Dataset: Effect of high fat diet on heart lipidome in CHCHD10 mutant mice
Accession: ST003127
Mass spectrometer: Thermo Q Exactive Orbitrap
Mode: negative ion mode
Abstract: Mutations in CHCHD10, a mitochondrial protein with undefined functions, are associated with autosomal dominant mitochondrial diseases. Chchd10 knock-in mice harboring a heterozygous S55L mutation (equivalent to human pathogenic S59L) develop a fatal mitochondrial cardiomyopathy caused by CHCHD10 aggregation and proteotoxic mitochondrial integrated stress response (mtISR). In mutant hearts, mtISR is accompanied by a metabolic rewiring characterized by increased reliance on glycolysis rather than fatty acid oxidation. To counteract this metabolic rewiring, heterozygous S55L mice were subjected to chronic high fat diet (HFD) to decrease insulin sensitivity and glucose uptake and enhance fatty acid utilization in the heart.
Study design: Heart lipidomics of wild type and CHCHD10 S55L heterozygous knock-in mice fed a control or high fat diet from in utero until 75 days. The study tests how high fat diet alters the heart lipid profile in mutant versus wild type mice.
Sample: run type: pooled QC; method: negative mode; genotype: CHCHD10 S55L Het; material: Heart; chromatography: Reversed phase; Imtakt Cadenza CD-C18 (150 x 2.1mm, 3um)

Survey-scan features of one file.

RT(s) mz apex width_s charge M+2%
390 329.047 3.2e5 7 - -
390 999.642 1.7e5 9 - -
390 970.675 1.2e5 4 - -
390 604.238 1.1e5 4 - -
390 1002.594 9.0e4 4 - -
391 986.620 5.7e5 6 1 17
391 615.295 2.1e5 8 1 -
391 574.317 1.9e5 8 - -
391 552.318 1.4e5 7 - -
391 439.273 1.1e5 5 - -
391 963.632 1.0e5 5 - -
391 483.325 8.9e4 5 - -
391 609.255 8.3e4 5 - -
392 578.218 5.9e5 8 1 15
392 563.272 5.4e5 7 1 -
392 598.253 2.5e5 5 - -
392 619.222 1.7e5 5 - -
392 1084.596 1.0e5 4 - -
392 957.593 9.2e5 6 1 19
392 576.271 4.8e5 8 1 -
392 562.255 2.1e5 12 - -
392 281.248 1.3e5 6 - -
392 676.238 1.1e5 6 - -
392 579.245 9.6e4 5 - -
393 614.268 4.0e5 7 1 -
393 979.577 3.8e5 6 1 22
393 504.309 3.0e5 4 1 -
393 608.252 2.8e5 7 - -
393 536.252 1.8e5 7 - -
393 630.241 1.3e5 3 - -
393 506.288 9.9e4 7 - -
394 1078.615 5.8e5 5 1 -
394 1100.603 5.3e5 7 1 25
394 1107.646 3.3e5 6 1 -
394 1085.663 3.3e5 6 1 -
394 694.994 2.0e5 4 - -
394 645.335 1.3e5 10 - -
394 1116.576 1.1e5 6 - -
394 964.680 1.1e5 6 - -
394 697.356 3.1e5 9 1 -
394 957.632 1.3e5 5 1 -
394 1094.652 1.3e5 7 - -
394 395.257 1.2e5 7 - -
394 1120.669 1.2e5 7 - -
394 1237.601 1.1e5 5 - -
396 231.931 3.6e5 36 - -
396 464.314 2.8e5 7 - -
396 599.710 1.0e5 5 - -
396 594.368 9.6e4 6 - -
397 1221.628 5.5e5 5 1 26
397 699.245 5.4e5 7 1 31
397 729.278 3.2e5 8 1 -
397 592.324 2.7e5 8 1 -
397 594.343 1.6e5 6 - -
397 697.290 1.5e5 7 - -
397 514.306 1.4e5 7 - -
397 684.299 5.3e5 8 1 -
397 735.295 4.9e5 8 1 -
397 797.268 1.8e5 7 - -
397 1079.663 1.6e5 2 - -
397 248.921 1.5e5 12 - -
397 694.242 1.5e5 5 - -
397 1166.990 1.2e5 11 - -
398 719.279 3.7e5 8 - -
398 683.280 3.0e5 7 - -
398 657.279 2.2e5 7 1 20
398 698.237 1.7e5 7 - -
398 696.430 1.5e5 8 - -
398 752.283 1.2e5 6 - -
398 725.266 9.0e4 4 - -
398 598.938 9.0e4 8 - -
398 572.383 8.2e4 3 - -
398 1124.626 1.7e5 5 1 -
398 751.268 1.7e5 6 - -
398 781.285 1.0e5 7 - -
398 576.307 9.5e4 7 - -
399 511.304 2.5e5 6 1 -
399 803.283 1.3e5 6 - -
399 758.423 8.6e4 4 - -
400 695.428 4.3e5 6 - -
400 720.282 8.8e4 7 - -
400 595.319 8.1e5 8 1 -
400 795.274 5.1e5 7 1 -
400 681.296 4.2e5 7 1 -
400 460.297 3.1e5 13 - -
400 557.363 1.4e5 5 - -
400 281.248 1.1e5 8 - -
400 557.321 8.8e4 15 - -
401 346.056 1.1e5 37 - -
402 671.267 2.2e5 7 1 -
403 459.294 8.4e5 33 - -
404 458.256 8.3e4 6 1 -
404 550.351 4.7e5 8 1 -
405 548.302 1.5e5 8 - -
405 475.246 9.8e4 6 - -
406 504.310 5.2e5 8 1 -
406 571.337 1.0e5 7 - -
407 690.323 8.2e4 7 - -
407 494.325 8.2e4 6 1 -
407 689.322 1.1e5 9 - -
410 620.358 2.0e5 8 1 -
410 593.340 8.5e4 7 - -
413 556.243 2.6e5 9 - -
413 589.250 1.2e5 9 - -
413 588.233 1.1e5 8 - -
413 580.362 1.1e5 9 - -
413 552.367 5.6e5 7 - -
413 873.574 5.0e5 5 1 17
413 536.208 3.5e5 7 1 22
413 566.241 2.5e5 8 1 -
413 579.292 1.9e5 8 1 -
413 640.246 1.6e5 7 1 -
413 918.990 1.1e5 6 - -
413 970.577 1.1e5 4 - -
413 596.282 1.0e5 5 - -
413 537.235 8.4e4 9 - -
414 534.261 3.7e5 8 - -
414 895.556 3.3e5 6 1 12
414 694.430 2.5e5 9 - -
414 494.242 2.1e5 7 1 -
414 508.304 9.1e4 7 - -
414 521.261 6.2e5 8 1 -
414 577.211 9.5e4 5 - -
415 572.258 4.1e5 8 1 -
415 520.245 2.2e5 8 - -
415 553.371 1.9e5 8 1 -
415 634.228 1.1e5 9 - -
415 535.264 1.1e5 7 - -
415 618.249 8.4e4 8 - -
419 647.350 4.5e5 9 1 -
419 472.364 1.8e5 8 1 -
420 540.352 9.7e4 7 1 -
420 283.264 2.5e5 8 1 -
420 574.317 1.9e5 8 - -
422 925.606 1.4e5 6 1 -
423 598.274 2.4e5 7 - -
423 582.259 1.5e5 7 1 -
423 546.261 1.3e5 7 - -
423 534.282 1.1e5 7 1 -
423 520.258 1.2e5 8 - -
424 547.277 3.2e5 8 1 -
424 562.224 1.5e5 8 1 -
424 592.258 1.3e5 7 - -
424 530.286 8.2e5 8 1 5
424 438.300 2.9e5 6 1 -
424 498.380 2.8e5 7 1 8
425 309.280 3.0e5 8 1 -
425 560.277 2.1e5 8 1 -
425 566.368 8.9e4 8 1 -
425 947.587 8.7e4 5 - -
425 666.262 9.0e4 7 - -
426 473.310 9.2e4 29 - -
429 271.228 5.3e5 7 1 -
429 492.310 9.0e4 9 - -
429 636.350 4.9e5 8 1 6
429 558.333 1.6e5 7 1 33
429 508.341 1.4e5 7 - -
430 585.352 2.6e5 8 1 -
430 620.334 1.4e5 7 - -
430 704.338 1.3e5 8 1 -
430 636.389 1.4e5 6 - -
431 464.316 2.2e5 7 1 5
431 523.298 1.6e5 7 - -
432 550.317 3.5e5 7 1 7
433 487.321 1.0e5 6 - -
433 647.305 1.1e5 7 - -
433 533.327 9.7e4 7 1 -
434 594.378 1.7e5 9 1 -
434 437.268 1.3e5 10 - -
438 626.348 1.7e5 8 1 10
443 750.327 8.3e4 4 - -
443 653.341 3.3e5 5 - -
443 720.311 2.4e5 4 - -
443 756.308 9.8e4 4 - -
444 1177.702 2.0e5 3 - -
444 576.332 2.0e5 6 1 -
444 549.313 1.8e5 7 - -
444 1211.682 1.2e5 3 - -
444 1244.683 1.2e5 3 - -
444 684.342 9.7e4 4 - -
444 1206.699 9.4e4 3 - -
445 608.356 3.0e5 7 - -
445 627.327 2.3e5 14 - -
445 594.341 2.1e5 6 1 -
446 716.292 4.7e5 4 1 -
446 513.337 3.2e5 3 - -
446 569.327 3.0e5 4 - -
446 609.359 2.7e5 5 - -
446 666.399 1.8e5 7 - -
446 709.441 1.0e5 5 - -
447 1228.701 2.8e5 11 - -
447 699.324 2.5e5 15 - -
448 1081.696 6.7e5 11 1 -
448 568.002 3.2e5 9 - -
448 640.293 1.3e5 6 - -
448 1143.696 5.9e5 12 - -
448 1003.672 5.2e5 9 1 -
448 1161.719 4.6e5 11 1 -
448 568.711 3.0e5 5 - -
448 1149.684 1.8e5 6 - -
